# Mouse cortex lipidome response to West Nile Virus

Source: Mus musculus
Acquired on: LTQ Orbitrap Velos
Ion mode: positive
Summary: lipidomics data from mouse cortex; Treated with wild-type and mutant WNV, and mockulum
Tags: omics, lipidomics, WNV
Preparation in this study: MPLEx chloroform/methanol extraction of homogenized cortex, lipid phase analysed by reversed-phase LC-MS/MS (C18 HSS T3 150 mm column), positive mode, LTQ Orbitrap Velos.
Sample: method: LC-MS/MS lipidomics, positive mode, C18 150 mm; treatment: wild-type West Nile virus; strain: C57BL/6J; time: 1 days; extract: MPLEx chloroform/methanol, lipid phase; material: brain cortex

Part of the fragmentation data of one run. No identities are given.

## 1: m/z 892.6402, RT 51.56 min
521.2465 6
564.2689 6
707.4368 11
709.5328 5
725.4911 4
805.4346 8
832.7124 6
833.5757 14
834.6394 100
874.4958 4

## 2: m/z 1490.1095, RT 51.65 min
706.5922 2
732.6064 93
746.6391 12
758.6039 100
772.6522 14
782.6191 2
783.6895 3
915.7347 5
941.6947 7
1431.1989 6

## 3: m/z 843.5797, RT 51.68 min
550.4457 27
632.7504 38
651.6237 55
652.7878 29
661.4336 100
703.0804 27
785.1797 79
820.1227 24
825.7625 61
826.8208 59

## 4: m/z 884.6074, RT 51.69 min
261.9868 76
307.9756 25
479.4025 27
607.5913 28
645.8499 58
651.8323 92
743.6449 45
819.2025 71
824.5615 40
866.6089 100

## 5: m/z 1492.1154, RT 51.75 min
732.5504 78
733.6463 69
746.6561 9
758.6226 100
759.6105 81
772.5918 11
773.8209 8
916.6814 5
941.7657 11
1432.1802 14

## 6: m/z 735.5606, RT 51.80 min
98.9842 1
104.1070 1
124.9997 8
127.0038 1
184.0731 100
185.0768 31
186.0775 22
187.0810 2

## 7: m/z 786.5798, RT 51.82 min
124.9996 4
127.0038 1
184.0730 100
185.0767 41
186.0774 42
187.0808 9
188.0820 1

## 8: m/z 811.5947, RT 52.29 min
124.9996 4
184.0730 100
185.0767 31
186.0773 21
187.0807 2

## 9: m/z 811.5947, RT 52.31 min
184.0147 100
185.0575 38
186.0576 28
187.0465 4
528.4856 1
612.5177 2
631.6583 2
713.6404 8
752.7878 1
793.6285 2

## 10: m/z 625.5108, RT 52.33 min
169.0961 15
171.0723 16
183.0744 13
199.1059 12
239.1707 21
240.1621 19
313.2632 83
314.2552 100
315.2683 29
368.2893 19

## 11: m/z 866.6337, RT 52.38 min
184.1073 20
601.7075 7
607.7510 13
625.2787 11
680.5839 9
681.6366 6
683.4104 43
807.9994 16
808.6584 100
848.7520 9

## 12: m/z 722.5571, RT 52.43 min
184.0564 100
185.1556 32
484.2708 12
497.4542 3
598.4801 32
624.8081 12

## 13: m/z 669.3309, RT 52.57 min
181.0296 68
195.1333 100
301.1638 50
315.3283 41
341.2751 22
363.2299 16
553.5253 87

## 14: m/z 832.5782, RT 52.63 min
184.0628 25
504.4858 2
549.4688 2
550.4073 1
568.2614 1
648.5413 2
649.6749 11
772.7212 14
773.5519 100
774.7581 3

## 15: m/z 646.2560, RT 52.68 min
144.0310 4
152.9143 5
175.2022 5
181.9724 5
182.2034 4
184.0711 9
363.1519 6
612.4795 4
646.2569 100

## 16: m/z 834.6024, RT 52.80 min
184.0070 50
208.0359 3
487.1806 4
552.4051 3
649.6316 2
715.7548 2
736.6791 4
747.4583 3
816.8009 4
834.6010 100

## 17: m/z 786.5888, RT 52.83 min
184.0483 100
185.0785 26
186.1884 7
367.2134 2
645.7126 41
649.8492 5
663.6001 4
743.5830 30
769.8802 4

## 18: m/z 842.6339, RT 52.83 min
184.0562 13
577.3664 11
635.8527 14
657.6177 28
659.5656 9
699.7595 21
700.5996 9
701.5685 100
782.6782 12
783.5372 15

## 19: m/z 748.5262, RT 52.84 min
183.9815 10
184.9514 3
290.2689 2
361.2426 23
388.2301 100
484.2881 2
607.5510 9
730.5645 14
748.5366 2

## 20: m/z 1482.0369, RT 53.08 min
313.3134 8
314.1897 5
599.5420 69
600.5571 91
601.5234 42
692.5917 2
740.5688 70
741.5440 100
742.5229 55
790.7206 2

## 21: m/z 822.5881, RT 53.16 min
184.0025 100
185.0099 28
186.0427 8
299.1993 1
609.9878 1
639.4291 3
681.5675 1
763.5519 15
766.4492 2
804.5587 3

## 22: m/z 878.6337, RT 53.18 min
184.0730 40
496.7144 5
654.2580 5
709.3197 7
710.3183 22
754.4841 6
761.0339 5
765.3835 7
766.3846 55
822.4478 100

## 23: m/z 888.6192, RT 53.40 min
283.0051 11
606.4767 16
703.7379 29
747.5682 6
790.5521 10
806.5941 100
828.6392 11
842.8182 7
845.6964 5
870.7803 11

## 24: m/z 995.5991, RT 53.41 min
184.1114 2
220.0880 11
232.0881 9
275.1303 3
293.1409 4
330.0649 70
345.1562 2
355.0964 2
373.1067 100
623.5015 11

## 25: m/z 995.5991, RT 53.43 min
232.0188 7
293.2135 2
330.0189 40
345.1408 1
373.0905 100
374.0319 1
623.5622 5
739.3578 1
952.6812 29
953.5114 1

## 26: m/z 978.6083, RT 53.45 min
427.1248 26
582.3722 19
649.6124 17
829.6840 22
933.9003 28
935.9609 18
942.7601 40
959.6517 20
960.6833 100
961.7793 34

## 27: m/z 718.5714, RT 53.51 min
184.0266 100
184.7984 2
575.5806 5
576.5751 27
577.5652 43

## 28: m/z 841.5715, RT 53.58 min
627.6033 3
628.6182 20
655.8212 12
656.6185 100
657.3705 3
700.6552 3
743.6906 2

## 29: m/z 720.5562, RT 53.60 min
184.0126 100
185.0358 22
185.9771 2
424.4468 2
532.6057 2
566.6494 3
597.9131 3
622.7404 3
641.6247 2
702.6199 3

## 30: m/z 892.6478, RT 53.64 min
217.0857 11
474.5129 8
626.3224 10
695.7687 9
705.4772 7
709.4949 100
810.6123 24
829.7628 9
833.5312 99
874.8876 34
